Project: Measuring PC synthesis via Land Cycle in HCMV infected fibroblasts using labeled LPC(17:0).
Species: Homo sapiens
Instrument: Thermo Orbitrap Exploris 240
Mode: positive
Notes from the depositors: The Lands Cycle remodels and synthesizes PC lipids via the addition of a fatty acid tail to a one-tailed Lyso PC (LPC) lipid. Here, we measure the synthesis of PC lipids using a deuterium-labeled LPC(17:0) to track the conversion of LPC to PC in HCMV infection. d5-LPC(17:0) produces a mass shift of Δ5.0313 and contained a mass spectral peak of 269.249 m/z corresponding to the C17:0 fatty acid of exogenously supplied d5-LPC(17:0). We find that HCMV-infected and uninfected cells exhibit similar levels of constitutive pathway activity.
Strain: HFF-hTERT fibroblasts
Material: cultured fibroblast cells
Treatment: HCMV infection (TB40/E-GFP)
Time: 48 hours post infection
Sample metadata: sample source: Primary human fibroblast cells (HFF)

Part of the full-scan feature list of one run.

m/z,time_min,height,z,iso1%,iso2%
788.5329,6.80,3.0e5,-,-,-
422.2177,6.80,1.6e5,-,-,-
1074.6916,6.81,4.7e5,-,-,-
739.5095,6.81,4.4e5,-,-,-
827.6717,6.81,3.7e5,-,-,-
804.5532,6.82,1.1e6,1,66,-
665.5301,6.82,4.4e5,-,-,-
341.2687,6.82,4.1e5,-,-,-
790.5953,6.82,2.7e5,-,-,-
371.3062,6.82,2.5e5,-,-,-
918.6064,6.83,1.0e6,-,-,-
801.6916,6.83,7.2e5,1,42,-
897.6226,6.83,5.4e5,-,-,-
873.6232,6.83,5.2e5,-,-,-
824.5422,6.83,4.5e5,-,-,-
834.5856,6.83,4.4e5,-,-,-
520.5088,6.83,4.1e5,-,-,-
596.5652,6.83,3.8e5,-,-,-
787.5270,6.83,3.6e5,-,-,-
564.4303,6.83,3.6e5,-,-,-
620.5662,6.83,3.2e5,-,-,-
775.5297,6.83,3.2e5,-,-,-
808.5088,6.83,2.7e5,-,-,-
1261.8142,6.84,1.2e6,1,92,46
976.6847,6.84,4.3e5,1,93,-
952.6842,6.84,4.1e5,-,-,-
653.5506,6.84,3.0e5,-,-,-
209.1172,6.84,2.6e5,-,-,-
572.4882,6.85,5.3e5,1,37,-
1283.7988,6.85,3.8e5,-,-,-
902.5806,6.85,3.4e5,-,-,-
919.5290,6.85,3.2e5,-,-,-
895.5283,6.85,3.0e5,-,-,-
535.3969,6.86,1.1e6,1,37,-
370.3033,6.86,1.1e6,-,-,-
930.6070,6.86,1.1e6,1,56,-
600.5200,6.86,8.1e5,-,-,-
687.2022,6.86,2.7e5,-,-,-
447.3465,6.87,5.8e5,1,35,-
714.5054,6.87,5.4e5,-,-,-
548.4668,6.87,5.4e5,-,-,-
919.6099,6.87,4.2e5,-,-,-
413.2664,6.87,3.1e5,-,-,-
612.1820,6.87,2.7e5,-,-,-
901.5797,6.87,2.4e5,-,-,-
738.5072,6.88,7.4e5,-,-,-
785.5127,6.88,5.3e5,-,-,-
806.4911,6.88,2.3e5,-,-,-
923.5606,6.89,3.7e5,-,-,-
688.5277,6.90,1.8e5,-,-,-
766.5958,6.91,5.0e5,1,44,-
783.6458,6.91,3.7e5,-,-,-
786.5891,6.91,3.3e5,-,-,-
797.5105,6.91,2.2e5,-,-,-
404.2069,6.91,1.6e5,-,-,-
703.5117,6.92,1.0e6,-,-,-
724.4892,6.92,4.4e5,-,-,-
790.5433,6.92,3.8e5,-,-,-
691.5472,6.92,3.1e5,-,-,-
478.3888,6.92,2.5e5,-,-,-
520.4357,6.92,2.1e5,-,-,-
1249.8150,6.93,9.8e5,1,94,42
784.5102,6.93,9.6e5,-,-,-
748.5783,6.93,8.6e5,-,-,-
878.6553,6.93,7.3e5,1,60,-
693.6136,6.93,5.6e5,-,-,-
532.4697,6.93,5.2e5,-,-,-
611.6076,6.93,3.6e5,-,-,-
651.5666,6.93,3.4e5,-,-,-
494.4333,6.93,3.3e5,-,-,-
802.5369,6.93,3.2e5,-,-,-
415.2949,6.93,3.0e5,-,-,-
392.3290,6.93,2.7e5,-,-,-
835.5939,6.93,2.2e5,-,-,-
831.5711,6.93,2.2e5,-,-,-
510.4879,6.94,9.5e5,1,36,-
900.6383,6.94,6.4e5,1,34,-
1271.7966,6.94,4.8e5,1,71,-
933.5436,6.94,3.3e5,-,-,-
858.5256,6.94,2.9e5,-,-,-
805.6134,6.94,2.7e5,-,-,-
474.4663,6.94,1.9e5,-,-,-
834.5238,6.95,4.7e5,1,61,-
796.5082,6.95,4.2e5,-,-,-
668.6179,6.95,3.7e5,-,-,-
484.2693,6.95,3.3e5,-,-,-
579.5343,6.95,2.7e5,-,-,-
828.6107,6.95,2.1e5,-,-,-
798.5625,6.95,1.7e5,-,-,-
1054.7245,6.96,5.3e5,1,92,-
643.5698,6.96,4.2e5,-,-,-
856.5932,6.96,3.0e5,-,-,-
765.6437,6.96,2.8e5,-,-,-
899.5618,6.97,1.1e6,1,77,28
776.5200,6.97,7.8e5,-,-,-
811.5297,6.97,2.7e5,-,-,-
694.6177,6.97,2.5e5,-,-,-
656.5826,6.98,1.1e6,-,-,-
789.5450,6.98,8.6e5,-,-,-
657.5854,6.98,7.8e5,-,-,-
628.5507,6.98,7.7e5,-,-,-
368.3887,6.98,6.2e5,-,-,-
562.4090,6.98,1.9e5,-,-,-
702.5873,6.99,9.6e5,-,-,-
1076.7076,6.99,5.5e5,1,74,-
828.5552,6.99,2.5e5,-,-,-
607.4331,6.99,2.1e5,-,-,-
385.3466,7.00,9.6e5,1,25,-
712.4882,7.00,6.8e5,1,70,-
810.5261,7.00,5.6e5,-,-,-
804.6104,7.00,3.2e5,-,-,-
613.5153,7.00,2.3e5,-,-,-
877.5802,7.01,9.4e5,1,52,-
822.5255,7.01,8.4e5,-,-,-
359.2046,7.01,2.2e5,-,-,-
1440.8936,7.02,5.9e5,-,-,-
743.5859,7.02,5.8e5,-,-,-
1477.1028,7.02,4.9e5,-,-,-
890.6561,7.02,4.2e5,-,-,-
786.5031,7.02,3.0e5,-,-,-
695.5402,7.02,2.3e5,-,-,-
1464.1004,7.03,9.2e5,1,89,-
678.5431,7.03,7.2e5,1,36,-
777.5229,7.03,3.9e5,-,-,-
837.5464,7.04,6.1e5,-,-,-
990.7009,7.04,5.7e5,-,-,-
774.5044,7.04,3.5e5,-,-,-
678.5854,7.04,3.3e5,-,-,-
798.5264,7.06,9.2e5,-,-,-
823.6005,7.06,5.4e5,1,64,-
792.6102,7.06,5.2e5,1,54,-
285.2982,7.06,4.3e5,-,-,-
716.5569,7.06,3.9e5,-,-,-
530.4220,7.06,3.4e5,-,-,-
1488.8915,7.07,6.6e5,1,93,-
800.5432,7.07,5.2e5,-,-,-
383.3309,7.07,4.6e5,-,-,-
760.2197,7.07,4.5e5,-,-,-
933.5451,7.07,4.5e5,-,-,-
696.5765,7.08,8.2e5,-,-,-
677.5831,7.08,5.2e5,-,-,-
823.5284,7.08,4.4e5,-,-,-
624.2356,7.08,4.2e5,-,-,-
748.5120,7.08,3.7e5,-,-,-
799.5299,7.09,4.3e5,-,-,-
915.5958,7.09,3.0e5,-,-,-
466.2584,7.09,2.5e5,-,-,-
419.3158,7.09,2.4e5,-,-,-
436.2693,7.10,7.4e5,-,-,-
1259.7931,7.11,9.2e5,-,-,-
376.2119,7.11,8.5e5,-,-,-
575.5032,7.11,8.3e5,-,-,-
838.5580,7.11,7.1e5,-,-,-
404.2070,7.11,3.1e5,-,-,-
512.5035,7.12,1.1e6,-,-,-
739.5073,7.12,8.7e5,-,-,-
678.5066,7.12,7.6e5,-,-,-
803.5591,7.12,7.3e5,-,-,-
418.2588,7.12,6.5e5,-,-,-
786.5037,7.12,5.5e5,-,-,-
484.2692,7.12,4.8e5,-,-,-
209.1172,7.12,4.1e5,-,-,-
932.6222,7.14,1.0e6,1,64,-
779.5406,7.15,6.3e5,-,-,-
812.6058,7.15,6.0e5,-,-,-
1474.0845,7.15,5.0e5,-,-,-
1280.8577,7.16,7.8e5,-,-,-
554.5142,7.16,7.6e5,-,-,-
826.5595,7.16,2.7e5,-,-,-
744.4943,7.17,9.9e5,-,-,-
762.5032,7.17,5.9e5,-,-,-
760.2197,7.17,3.4e5,-,-,-
804.5523,7.18,1.1e6,-,-,-
631.5658,7.18,1.1e6,-,-,-
766.6095,7.18,1.1e6,-,-,-
926.5793,7.18,5.9e5,-,-,-
705.5626,7.18,5.5e5,-,-,-
822.5902,7.18,4.8e5,-,-,-
903.5948,7.19,1.0e6,-,-,-
743.6056,7.19,9.2e5,-,-,-
1516.1310,7.19,8.9e5,-,-,-
848.5395,7.19,6.8e5,-,-,-
1491.1191,7.19,6.0e5,-,-,-
644.5686,7.19,5.3e5,-,-,-
802.5582,7.20,5.1e5,-,-,-
764.5578,7.21,9.0e5,1,42,-
710.5116,7.21,4.5e5,-,-,-
800.5430,7.21,4.4e5,-,-,-
913.5776,7.22,9.6e5,-,-,-
1462.0848,7.22,9.5e5,-,-,-
1479.1175,7.22,6.4e5,-,-,-
1490.1147,7.22,6.4e5,-,-,-
1521.1644,7.22,6.3e5,-,-,-
842.6274,7.22,5.8e5,-,-,-
910.6284,7.22,4.7e5,-,-,-
1357.8344,7.23,8.0e5,1,86,-
358.2013,7.23,6.9e5,-,-,-
1465.1683,7.24,4.2e5,-,-,-
658.5259,7.25,5.4e5,-,-,-
1509.1618,7.26,8.7e5,-,-,-
